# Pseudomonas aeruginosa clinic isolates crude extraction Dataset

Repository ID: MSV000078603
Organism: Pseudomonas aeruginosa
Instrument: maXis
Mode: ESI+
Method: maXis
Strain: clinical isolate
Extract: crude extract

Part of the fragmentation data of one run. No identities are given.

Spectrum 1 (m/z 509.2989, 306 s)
197.0930 7
211.0769 9
213.1155 9
264.1299 7
266.1431 100
267.1496 19
284.1539 7
318.0829 8
321.2044 10
396.2756 8

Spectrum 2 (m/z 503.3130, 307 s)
242.1460 11
243.1482 2
244.1629 100
245.1653 16
246.1688 2
258.1390 8
260.1570 73
261.1603 17
262.1771 2
339.2078 3

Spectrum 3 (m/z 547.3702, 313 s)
116.0666 18
222.2394 9
240.0692 10
251.1453 19
304.1832 13
372.1618 9
395.1361 9
507.1061 10
529.3680 13
547.3707 100

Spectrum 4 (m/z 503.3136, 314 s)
242.1473 3
244.1628 100
245.1662 15
260.1571 61
261.1605 12

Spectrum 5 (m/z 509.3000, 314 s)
215.0486 8
260.1552 9
261.1617 12
264.1270 14
266.1446 100
267.1453 20
284.1571 10
321.2052 8
340.2114 9
370.8732 14

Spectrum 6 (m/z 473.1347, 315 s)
205.0173 11
244.1646 14
266.9695 9
310.2844 6
409.1625 63
410.1667 14
417.0728 23
418.0754 7
424.9648 4
473.1341 100

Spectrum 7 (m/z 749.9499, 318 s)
244.1623 49
245.1657 14
260.1548 17
266.1441 100
267.1474 20
506.2882 39
506.7975 20
507.2982 12
509.2977 57
510.3018 12

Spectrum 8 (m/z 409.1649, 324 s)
232.9300 16
272.0882 30
276.1169 18
321.2005 45
332.8542 20
339.2113 70
340.2135 18
350.8643 16
370.8672 18
409.1620 100

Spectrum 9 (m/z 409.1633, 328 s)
256.8754 11
260.1589 16
279.8784 13
321.2032 23
332.8526 15
339.2111 63
352.8599 14
357.2237 30
370.8690 15
409.1633 100

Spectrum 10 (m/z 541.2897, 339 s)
258.1785 27
260.1579 11
270.1772 54
271.1798 11
280.1584 75
281.1639 46
282.1398 100
283.1403 19
286.1730 84
287.1756 12

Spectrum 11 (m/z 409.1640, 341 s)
258.1777 8
273.0786 5
301.8772 5
321.1984 23
339.2140 11
340.2115 9
368.8885 6
370.8787 7
379.0993 6
409.1656 100

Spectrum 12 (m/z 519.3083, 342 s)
258.1436 7
258.1781 19
259.1824 5
260.1572 100
261.1599 22
262.1649 3

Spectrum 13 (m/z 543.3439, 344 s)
270.1777 100
271.1795 61
272.1861 6
274.1710 29
282.1391 5
286.1704 58
287.1756 8
287.2641 4
352.1199 4
446.8537 4

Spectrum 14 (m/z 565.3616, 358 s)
272.1929 7
284.1978 8
288.1906 7
290.1941 5
292.1592 29
293.1619 7
294.1745 100
295.1761 16
296.1840 9
310.1772 7

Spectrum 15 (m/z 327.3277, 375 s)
95.0846 27
109.0982 22
174.0484 23
175.0570 39
188.0670 24
252.9091 19
256.2564 45
310.2992 100
311.3058 27
312.3058 17

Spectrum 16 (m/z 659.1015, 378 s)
197.0390 8
260.1562 4
281.1307 100
282.1339 19
283.1374 3
365.1358 3
514.0864 5
546.0685 4
657.0932 3
659.0985 17

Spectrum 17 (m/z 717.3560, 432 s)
245.0247 46
352.1833 19
373.1402 34
391.0796 27
391.1494 44
519.1971 19
537.2067 38
538.2130 23
715.3657 30
717.3576 100

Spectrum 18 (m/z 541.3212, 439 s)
198.1135 7
211.1239 31
299.1050 7
357.1768 41
358.1766 14
371.1905 17
373.1513 9
395.2650 56
396.2678 10
541.3189 100

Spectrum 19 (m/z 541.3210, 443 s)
169.0434 12
211.0811 15
211.1237 34
225.1409 11
270.2737 14
357.1808 51
371.1959 12
395.2650 37
539.3455 18
541.3199 100

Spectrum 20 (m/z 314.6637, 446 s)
140.9792 55
185.0032 64
188.0645 92
203.0913 59
227.0932 66
276.8977 46
294.9114 68
312.1790 100
312.2219 79
312.3588 63

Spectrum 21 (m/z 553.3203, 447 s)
169.0430 9
211.1232 15
237.1389 18
296.1913 10
357.1800 34
358.1841 10
383.1928 23
407.2656 49
408.2686 23
553.3210 100

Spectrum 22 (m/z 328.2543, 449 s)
142.9947 4
159.0639 8
172.0692 6
175.0597 6
184.0720 4
185.0779 6
235.0925 4
271.1144 4
326.2413 17
328.2535 100

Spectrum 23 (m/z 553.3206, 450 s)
211.1247 32
313.0863 49
329.1209 18
357.1795 47
407.2645 49
408.2690 28
437.2132 27
535.3217 19
537.3331 62
553.3211 100

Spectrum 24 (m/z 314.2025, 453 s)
146.0554 34
147.0620 19
159.0623 19
174.0490 29
175.0575 57
176.0669 17
186.0508 17
188.0642 24
296.8999 16
314.2039 100

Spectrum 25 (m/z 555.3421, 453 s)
260.1533 23
407.2646 29
409.2813 33
410.2815 25
411.1942 46
413.2153 23
537.3333 61
538.3335 28
553.3179 35
555.3379 100

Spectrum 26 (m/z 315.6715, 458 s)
146.0529 45
158.9907 61
203.0167 42
227.0901 52
245.0990 45
255.1213 70
256.1172 42
263.1049 42
273.1274 100
287.1070 42

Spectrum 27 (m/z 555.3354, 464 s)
187.0531 10
211.0789 9
211.1232 26
239.1544 16
357.1767 29
385.2092 19
409.2798 53
410.2843 16
537.3324 9
555.3339 100

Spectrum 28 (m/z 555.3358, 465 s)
187.0539 7
211.0801 8
270.1750 11
327.2197 6
357.1791 48
385.2088 12
386.2115 7
409.2800 52
410.2849 16
555.3336 100

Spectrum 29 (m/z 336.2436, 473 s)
154.0843 8
183.1062 5
195.0815 14
224.1216 100
225.1259 14
258.8825 6
293.1717 7
294.9122 6
311.1811 8
336.2434 14

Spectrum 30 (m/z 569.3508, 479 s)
169.0431 15
211.0817 12
239.1541 24
288.1848 10
371.1920 27
372.2018 11
385.2104 26
423.2919 35
424.2988 13
569.3488 100
